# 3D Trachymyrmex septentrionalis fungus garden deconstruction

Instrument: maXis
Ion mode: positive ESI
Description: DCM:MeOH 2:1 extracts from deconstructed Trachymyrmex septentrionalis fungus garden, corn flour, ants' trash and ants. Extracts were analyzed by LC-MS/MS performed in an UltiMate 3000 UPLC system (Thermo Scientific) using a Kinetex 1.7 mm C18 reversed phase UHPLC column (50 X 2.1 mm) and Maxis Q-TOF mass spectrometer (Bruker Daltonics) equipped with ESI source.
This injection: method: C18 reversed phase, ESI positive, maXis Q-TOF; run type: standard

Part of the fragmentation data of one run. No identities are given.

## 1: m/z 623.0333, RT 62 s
# s (40-100%)
623.0319, 540.0055, 477.9883
# m (10-40%)
558.0175, 541.0101, 475.9943, 455.9860, 415.9738, 413.9767, 393.9693

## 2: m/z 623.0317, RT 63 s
# s (40-100%)
623.0313, 540.0054
# m (10-40%)
558.0154, 541.0077, 477.9886, 475.9910, 455.9858, 415.9731, 413.9756, 393.9707

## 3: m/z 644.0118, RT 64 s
# s (40-100%)
644.0131, 602.0219
# m (10-40%)
603.0338, 518.0051
# w (0-10%)
639.9604, 562.0217, 455.9870, 306.9371, 270.9804, 248.9516

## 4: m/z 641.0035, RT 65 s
# s (40-100%)
602.0228
# m (10-40%)
603.0212, 582.0142
# w (0-10%)
637.9749, 630.9953, 622.0373, 604.0264, 540.0146, 518.0002, 476.9889

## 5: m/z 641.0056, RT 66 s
# s (40-100%)
602.0251
# m (10-40%)
641.0013, 603.0228
# w (0-10%)
604.0275, 582.0180, 518.0052, 478.0093, 446.8757, 331.2082, 289.9927

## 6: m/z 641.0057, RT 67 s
# s (40-100%)
602.0221
# m (10-40%)
641.0024, 603.0292, 518.0074
# w (0-10%)
637.9510, 622.0227, 599.9841, 540.0045, 291.9450, 291.9188

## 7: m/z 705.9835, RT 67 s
# s (40-100%)
644.0132
# m (10-40%)
705.9768, 685.9794, 645.0192, 602.0206, 582.0102
# w (0-10%)
646.9916, 623.0403, 449.9235, 166.0525

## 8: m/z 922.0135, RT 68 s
# s (40-100%)
922.0061
# w (0-10%)
790.0432, 714.9407, 610.7050, 485.1603, 340.9259, 325.2084, 208.8836

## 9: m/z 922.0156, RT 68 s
# s (40-100%)
922.0235
# w (0-10%)
644.0115, 622.0240, 587.0493, 394.8556, 337.2046, 335.1545, 301.1463

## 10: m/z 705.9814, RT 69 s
# s (40-100%)
644.0071
# m (10-40%)
705.9802, 645.0193, 622.0375, 602.0164
# w (0-10%)
685.9854, 416.9405

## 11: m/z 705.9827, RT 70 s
# s (40-100%)
705.9855, 644.0142, 602.0246
# m (10-40%)
645.0227, 582.0061
# w (0-10%)
685.9935, 683.9706, 538.0128, 351.1811, 246.9245

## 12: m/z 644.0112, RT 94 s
# s (40-100%)
644.0057, 602.0174
# m (10-40%)
603.0237, 582.0193, 562.0114
# w (0-10%)
641.0259, 639.9678, 637.9775, 538.0132, 455.9821

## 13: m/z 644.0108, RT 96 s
# s (40-100%)
644.0118, 602.0237
# m (10-40%)
603.0328
# w (0-10%)
637.9948, 562.0220, 542.0149, 538.0284, 455.9918, 353.1722, 350.9473

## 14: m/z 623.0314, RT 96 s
# s (40-100%)
623.0309, 540.0048
# m (10-40%)
558.0161, 541.0077, 477.9884, 475.9938, 455.9870, 415.9719, 413.9774, 393.9693

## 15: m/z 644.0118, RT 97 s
# s (40-100%)
644.0128, 602.0216
# m (10-40%)
619.9629, 603.0429, 582.0080, 540.0070, 518.0039
# w (0-10%)
583.0166, 562.0155, 538.0255

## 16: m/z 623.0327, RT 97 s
# s (40-100%)
623.0314, 540.0056
# m (10-40%)
558.0164, 541.0093, 477.9898, 475.9932, 455.9861, 415.9718, 413.9756, 393.9704

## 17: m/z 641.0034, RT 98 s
# s (40-100%)
602.0195
# m (10-40%)
603.0126
# w (0-10%)
641.0008, 582.0469, 582.0060, 540.0103, 518.0148, 455.9737, 331.2153, 325.1638

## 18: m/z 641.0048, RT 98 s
# s (40-100%)
602.0220
# m (10-40%)
641.0104, 603.0294
# w (0-10%)
637.9874, 622.0157, 582.0237, 541.9898, 540.0218, 539.9951, 455.9842

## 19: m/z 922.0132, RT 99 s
# s (40-100%)
922.0169
# m (10-40%)
643.9985
# w (0-10%)
713.9842, 622.0460, 305.1741, 266.8885

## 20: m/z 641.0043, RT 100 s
# s (40-100%)
602.0254
# m (10-40%)
603.0320, 540.0094
# w (0-10%)
604.0099, 518.0147, 337.0075

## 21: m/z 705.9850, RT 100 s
# s (40-100%)
705.9826, 644.0172, 602.0247
# w (0-10%)
685.9597, 678.0027, 665.9758, 645.0406, 622.0370, 601.9641, 582.0275

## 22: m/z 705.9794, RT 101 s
# s (40-100%)
705.9841, 644.0114
# m (10-40%)
645.0137, 602.0204
# w (0-10%)
685.9763, 643.9619, 637.9584, 622.0671, 622.0309, 582.0216

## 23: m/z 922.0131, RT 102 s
# s (40-100%)
922.0074
# m (10-40%)
789.9955, 305.1811
# w (0-10%)
712.2294, 622.0490, 570.7922, 540.8273, 275.1303, 234.9752

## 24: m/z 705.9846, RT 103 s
# s (40-100%)
644.0118, 602.0255
# m (10-40%)
705.9878, 603.0184, 582.0151
# w (0-10%)
645.0156, 625.9670, 622.0334, 477.9975, 435.9835

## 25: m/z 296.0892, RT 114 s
# s (40-100%)
296.0932
# m (10-40%)
200.0687
# w (0-10%)
270.0583, 268.0579, 250.9362, 237.0726, 236.0789, 228.0978, 169.0763, 155.0132

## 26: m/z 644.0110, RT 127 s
# s (40-100%)
644.0079, 602.0224
# m (10-40%)
617.9556, 603.0244, 582.0151
# w (0-10%)
542.0104, 517.9975, 477.9841, 393.9659, 332.9406

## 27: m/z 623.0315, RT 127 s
# s (40-100%)
623.0312, 540.0063
# m (10-40%)
558.0162, 541.0104, 477.9886, 475.9924, 455.9872, 415.9723, 413.9764, 393.9700

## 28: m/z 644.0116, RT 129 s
# s (40-100%)
644.0063, 602.0240
# m (10-40%)
603.0289, 393.9750
# w (0-10%)
640.9670, 582.0084, 562.0179, 538.0103, 517.9965, 373.9792

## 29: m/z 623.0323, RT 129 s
# s (40-100%)
623.0341, 540.0065
# m (10-40%)
558.0145, 477.9892, 475.9919, 455.9870, 415.9715, 413.9760, 393.9697, 331.9522

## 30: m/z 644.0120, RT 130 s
# s (40-100%)
644.0102, 602.0276
# m (10-40%)
603.0265, 582.0276, 518.0145
# w (0-10%)
638.9647, 637.9775, 562.0024, 394.9546, 125.9996

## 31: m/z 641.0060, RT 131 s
# s (40-100%)
602.0248
# m (10-40%)
641.0041, 582.0144
# w (0-10%)
631.5114, 622.0330, 604.0223, 603.0198, 601.9601, 540.0034, 331.2113

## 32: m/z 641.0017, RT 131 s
# s (40-100%)
602.0229
# w (0-10%)
640.9966, 637.9834, 619.9682, 603.0327, 601.9338, 582.0200, 540.0129, 518.0044, 455.9920

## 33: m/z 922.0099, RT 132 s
# s (40-100%)
922.0237
# m (10-40%)
622.0231
# w (0-10%)
791.0018, 789.9916, 713.9667, 644.0056, 394.9749, 305.1515, 300.1129, 191.0334

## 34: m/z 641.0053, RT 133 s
# s (40-100%)
602.0275
# m (10-40%)
603.0186
# w (0-10%)
641.0092, 622.0211, 604.0322, 582.0313, 541.0153, 540.0203, 518.0036, 269.9973

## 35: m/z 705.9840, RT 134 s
# s (40-100%)
705.9859, 644.0128
# m (10-40%)
685.9655, 645.0118, 602.0159
# w (0-10%)
657.9935, 622.0145, 617.9840, 582.0232, 258.9364

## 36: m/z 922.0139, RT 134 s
# s (40-100%)
922.0143
# m (10-40%)
622.0236
# w (0-10%)
738.7543, 602.6707, 321.9188

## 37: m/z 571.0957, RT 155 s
# s (40-100%)
301.0740
# m (10-40%)
302.0774, 293.0146
# w (0-10%)
226.0284

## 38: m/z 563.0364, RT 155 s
# s (40-100%)
293.0144
# m (10-40%)
363.0125, 294.0164, 271.0365, 156.0126
# w (0-10%)
344.9999, 295.0105, 279.0942, 108.0458

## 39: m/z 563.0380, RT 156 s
# s (40-100%)
293.0134
# m (10-40%)
363.0116, 294.0137, 271.0315, 156.0133
# w (0-10%)
345.0011, 311.0248, 295.0103

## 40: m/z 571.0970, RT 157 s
# s (40-100%)
301.0727
# m (10-40%)
302.0725, 293.0138
# w (0-10%)
362.9990, 303.0727, 294.0188, 226.0233

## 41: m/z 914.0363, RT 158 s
# s (40-100%)
293.0135
# m (10-40%)
644.0132, 311.0260
# w (0-10%)
295.0128, 294.0211

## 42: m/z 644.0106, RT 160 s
# s (40-100%)
644.0153, 602.0249
# m (10-40%)
637.9630, 603.0240, 582.0254, 351.9561
# w (0-10%)
640.9948, 617.9585, 562.0092, 455.9850

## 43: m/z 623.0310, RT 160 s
# s (40-100%)
623.0318, 540.0062
# m (10-40%)
558.0165, 541.0088, 477.9886, 475.9938, 455.9873, 415.9716, 413.9748, 393.9688

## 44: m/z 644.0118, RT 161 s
# s (40-100%)
644.0128, 602.0206
# m (10-40%)
639.9623, 637.9619, 542.0034, 455.9912
# w (0-10%)
641.0040, 521.9944, 517.9890, 319.2022

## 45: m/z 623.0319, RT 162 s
# s (40-100%)
623.0311, 540.0054
# m (10-40%)
558.0168, 477.9887, 475.9928, 455.9864, 415.9710, 413.9748, 393.9692, 331.9538

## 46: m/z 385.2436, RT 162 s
# s (40-100%)
215.1400
# m (10-40%)
272.1643, 226.1522, 216.1381, 169.1303, 155.0804, 127.0879
# w (0-10%)
360.2376, 188.0980, 156.0984

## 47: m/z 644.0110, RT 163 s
# s (40-100%)
644.0098, 602.0237
# m (10-40%)
603.0241, 601.9594, 582.0193, 542.0047, 538.0039, 393.9672, 373.9655
# w (0-10%)
539.9836

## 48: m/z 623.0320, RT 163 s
# s (40-100%)
623.0319, 540.0059
# m (10-40%)
558.0165, 541.0098, 477.9888, 475.9939, 455.9875, 415.9717, 413.9751, 393.9703

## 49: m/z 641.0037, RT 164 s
# s (40-100%)
602.0181
# m (10-40%)
641.0082
# w (0-10%)
603.0236, 582.0155, 539.9982, 518.0009

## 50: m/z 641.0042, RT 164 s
# s (40-100%)
602.0211
# m (10-40%)
641.0040, 603.0061
# w (0-10%)
604.0170, 601.9485, 582.0311, 539.9996, 393.9626

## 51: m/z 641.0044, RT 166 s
# s (40-100%)
602.0228
# m (10-40%)
641.0092, 603.0318, 540.0120
# w (0-10%)
582.0137, 542.0112

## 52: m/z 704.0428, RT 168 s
# s (40-100%)
644.0083
# m (10-40%)
645.0123, 602.0287
# w (0-10%)
687.4814, 685.9684, 677.9926, 657.9860, 622.0244, 330.1145, 307.1935

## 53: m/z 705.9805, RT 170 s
# s (40-100%)
644.0140
# m (10-40%)
705.9845, 645.0081, 602.0188
# w (0-10%)
659.9755, 582.0292, 540.0259, 517.9978, 371.8824, 307.0799

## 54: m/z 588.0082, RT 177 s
# s (40-100%)
307.0025
# m (10-40%)
285.0205, 156.0129
# w (0-10%)
376.9981, 308.0068

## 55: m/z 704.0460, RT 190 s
# s (40-100%)
644.0105
# m (10-40%)
665.9756, 645.0242, 602.0265
# w (0-10%)
701.2433, 622.0453, 582.0087, 438.2130, 339.2081, 319.1875

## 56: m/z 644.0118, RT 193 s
# s (40-100%)
644.0149, 602.0200
# m (10-40%)
617.9844, 603.0229, 582.0163, 542.0151, 522.0003, 518.0060, 393.9700, 331.9510

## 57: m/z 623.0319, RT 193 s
# s (40-100%)
623.0328, 540.0062
# m (10-40%)
558.0162, 477.9892, 475.9930, 455.9885, 415.9732, 413.9773, 393.9705, 331.9525

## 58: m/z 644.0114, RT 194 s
# s (40-100%)
644.0117, 602.0198
# m (10-40%)
639.9799, 603.0273, 540.0029, 455.9841
# w (0-10%)
637.9691, 518.0092, 393.9725, 356.9471

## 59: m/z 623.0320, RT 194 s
# s (40-100%)
623.0318, 540.0059
# m (10-40%)
558.0162, 477.9883, 475.9929, 455.9865, 415.9718, 413.9756, 393.9708, 331.9529

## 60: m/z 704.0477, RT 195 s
# s (40-100%)
644.0114
# m (10-40%)
602.0202
# w (0-10%)
645.0299, 643.9662, 623.0268, 622.0100, 582.0160, 274.9303, 154.9816, 153.0187

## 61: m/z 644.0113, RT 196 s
# s (40-100%)
644.0077, 602.0223
# m (10-40%)
603.0262, 582.0169, 562.0087, 540.0129, 517.9942, 393.9688
# w (0-10%)
639.9811, 542.0048

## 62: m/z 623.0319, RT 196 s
# s (40-100%)
623.0325, 540.0070, 477.9894
# m (10-40%)
558.0167, 541.0092, 475.9944, 455.9863, 415.9731, 413.9769, 393.9695

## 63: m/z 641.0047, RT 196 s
# s (40-100%)
602.0263
# m (10-40%)
641.0113, 603.0186
# w (0-10%)
622.0190, 582.0176, 540.0134, 455.9865, 393.9754

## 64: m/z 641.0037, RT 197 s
# s (40-100%)
602.0254
# m (10-40%)
640.9971, 603.0283
# w (0-10%)
639.3050, 637.9678, 582.0356, 562.0078, 540.0117, 518.0024

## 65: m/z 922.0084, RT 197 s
# s (40-100%)
922.0102
# m (10-40%)
644.0105, 622.0253
# w (0-10%)
594.2922, 561.8441, 335.2097, 326.9247, 303.1538, 216.9035, 142.9503

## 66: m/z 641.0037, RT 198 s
# s (40-100%)
602.0238
# m (10-40%)
641.0029, 603.0299
# w (0-10%)
582.0209, 539.9888, 518.0003, 455.9801

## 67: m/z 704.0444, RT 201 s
# s (40-100%)
644.0089
# m (10-40%)
645.0095, 602.0187
# w (0-10%)
701.4221, 701.3774, 686.7975, 491.1525, 459.1877, 455.3195, 259.0806

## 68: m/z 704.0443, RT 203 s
# s (40-100%)
644.0120
# m (10-40%)
645.0143, 602.0153
# w (0-10%)
658.9894, 622.0123, 562.0177, 518.2834, 403.0240, 266.1108, 172.9597

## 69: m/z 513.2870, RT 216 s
# s (40-100%)
245.1139
# m (10-40%)
472.2920, 455.2607, 342.1785, 217.1330, 195.1130, 171.1500, 120.0820
# w (0-10%)
246.1089, 199.1447

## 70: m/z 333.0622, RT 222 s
# s (40-100%)
333.0609
# m (10-40%)
156.0102
# w (0-10%)
311.0948, 272.0587, 230.0415, 229.0835, 216.0249, 189.0432, 180.0051, 108.0422

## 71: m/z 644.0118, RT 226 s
# s (40-100%)
644.0115, 602.0234
# m (10-40%)
603.0207, 582.0121, 518.0059, 337.2097, 311.9536
# w (0-10%)
540.0085, 520.0275, 167.0377

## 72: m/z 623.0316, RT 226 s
# s (40-100%)
623.0322, 540.0057
# m (10-40%)
558.0154, 541.0087, 477.9897, 475.9933, 455.9881, 415.9707, 413.9748, 393.9720

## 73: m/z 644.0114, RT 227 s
# s (40-100%)
644.0176, 602.0217
# m (10-40%)
617.9790, 603.0187, 582.0181, 562.0059, 540.0079, 518.0103, 393.9706
# w (0-10%)
455.9933

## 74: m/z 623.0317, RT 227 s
# s (40-100%)
623.0308, 540.0061
# m (10-40%)
558.0164, 541.0087, 477.9890, 475.9932, 455.9872, 415.9707, 413.9756, 393.9689

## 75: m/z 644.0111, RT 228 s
# s (40-100%)
644.0110, 602.0254
# m (10-40%)
603.0286, 582.0159, 562.0167, 542.0039, 518.0015, 455.9835, 331.9557
# w (0-10%)
373.9774

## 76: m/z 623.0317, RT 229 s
# s (40-100%)
623.0334, 540.0059
# m (10-40%)
558.0179, 541.0085, 477.9888, 475.9936, 455.9868, 415.9735, 413.9761, 393.9702

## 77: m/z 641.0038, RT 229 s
# s (40-100%)
602.0240
# m (10-40%)
641.0092
# w (0-10%)
603.0259, 581.9993, 562.0189, 542.0129, 540.0059, 324.9367, 293.0956, 105.9903

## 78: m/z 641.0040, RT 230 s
# s (40-100%)
602.0256
# m (10-40%)
641.0121, 603.0323
# w (0-10%)
558.0186, 541.9285, 536.1520, 517.9974

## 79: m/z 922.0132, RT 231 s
# s (40-100%)
922.0123
# m (10-40%)
622.0377
# w (0-10%)
732.5861, 729.9276, 704.6345, 263.9823, 180.1007

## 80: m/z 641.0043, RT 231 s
# s (40-100%)
602.0191
# m (10-40%)
603.0292, 540.0087
# w (0-10%)
641.0046, 630.9867, 625.1304, 518.0015, 476.0061, 455.9938, 308.9916

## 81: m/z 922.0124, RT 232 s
# s (40-100%)
922.0129
# w (0-10%)
884.9874, 789.9941, 541.6893, 415.0164, 393.0878, 300.0902, 236.0810, 216.9581, 184.0434

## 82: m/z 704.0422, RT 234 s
# s (40-100%)
644.0094
# m (10-40%)
645.0011, 602.0213, 176.0194
# w (0-10%)
622.0308, 526.2039, 279.1628, 276.1326, 160.9491, 115.0525

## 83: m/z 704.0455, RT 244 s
# s (40-100%)
644.0078
# m (10-40%)
645.0255, 602.0226, 582.0293
# w (0-10%)
685.9879, 685.9487, 585.0497, 503.1370, 430.8860, 374.7943

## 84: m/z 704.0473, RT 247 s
# s (40-100%)
644.0162
# m (10-40%)
645.0099, 603.0346
# w (0-10%)
685.9698, 622.0305, 602.0198, 582.0288, 511.3993, 386.8219, 201.1288

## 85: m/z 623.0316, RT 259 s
# s (40-100%)
623.0337, 540.0071
# m (10-40%)
558.0182, 477.9901, 475.9945, 455.9870, 415.9726, 413.9765, 393.9715
# w (0-10%)
331.9537

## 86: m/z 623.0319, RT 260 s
# s (40-100%)
623.0329, 540.0055
# m (10-40%)
558.0175, 541.0109, 477.9904, 475.9944, 455.9895, 415.9739, 413.9778, 393.9697

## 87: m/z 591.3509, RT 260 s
# s (40-100%)
278.1910
# m (10-40%)
279.1928, 233.1322
# w (0-10%)
234.1312, 191.0852

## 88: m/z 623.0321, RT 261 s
# s (40-100%)
623.0316, 540.0053
# m (10-40%)
558.0162, 541.0068, 477.9887, 475.9932, 455.9863, 415.9712, 413.9760, 393.9695

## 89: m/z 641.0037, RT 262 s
# s (40-100%)
602.0187
# m (10-40%)
641.0056, 603.0262, 582.0289
# w (0-10%)
637.9761, 540.0178, 517.9881, 382.7973, 221.0837, 107.0315

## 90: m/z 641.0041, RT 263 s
# s (40-100%)
602.0223
# m (10-40%)
641.0129, 539.9983
# w (0-10%)
603.0255, 582.0209, 538.0062, 493.8912, 461.3310, 310.9864, 239.0921

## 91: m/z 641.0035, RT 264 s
# s (40-100%)
602.0200
# m (10-40%)
641.0018, 603.0186, 582.0081, 455.9893
# w (0-10%)
583.0181, 562.0209, 477.9774, 377.0356, 354.1042

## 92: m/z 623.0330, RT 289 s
# s (40-100%)
322.1042
# m (10-40%)
623.0327, 540.0045, 323.1075
# w (0-10%)
558.0151, 477.9887

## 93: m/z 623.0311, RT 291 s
# s (40-100%)
623.0338, 540.0073
# m (10-40%)
558.0189, 541.0112, 477.9905, 475.9940, 455.9869, 415.9736, 413.9779, 393.9705

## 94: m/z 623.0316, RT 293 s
# s (40-100%)
623.0305, 540.0052
# m (10-40%)
558.0151, 541.0079, 477.9897, 475.9923, 455.9880, 415.9722, 393.9714, 331.9542

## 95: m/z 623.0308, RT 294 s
# s (40-100%)
540.0135
# m (10-40%)
558.0256, 541.0157, 477.9963, 475.9988, 455.9934, 415.9764, 413.9804, 393.9744
# w (0-10%)
331.9570

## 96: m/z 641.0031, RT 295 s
# s (40-100%)
602.0196
# m (10-40%)
641.0096, 603.0251, 562.0003
# w (0-10%)
582.0158, 455.9942, 359.2582, 167.0108, 143.0645, 138.9046

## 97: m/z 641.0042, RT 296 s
# s (40-100%)
602.0276
# m (10-40%)
603.0291, 455.9721
# w (0-10%)
633.0714, 622.0251, 550.9912, 491.9932, 480.7896, 327.0043, 207.9554

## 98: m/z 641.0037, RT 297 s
# s (40-100%)
602.0165
# m (10-40%)
604.0387, 603.0161
# w (0-10%)
601.9610, 582.0211, 562.0100, 359.3856, 337.2039, 263.0732, 175.0368

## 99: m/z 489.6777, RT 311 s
# s (40-100%)
342.1175, 333.1118
# m (10-40%)
489.6776, 343.1200, 328.1021, 314.0862
# w (0-10%)
334.1123, 319.0964, 268.0963

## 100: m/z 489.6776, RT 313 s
# s (40-100%)
342.1173
# m (10-40%)
343.1198, 333.1115, 328.1015, 314.0866, 268.0967
# w (0-10%)
489.6791, 388.1058, 334.1085, 319.0956
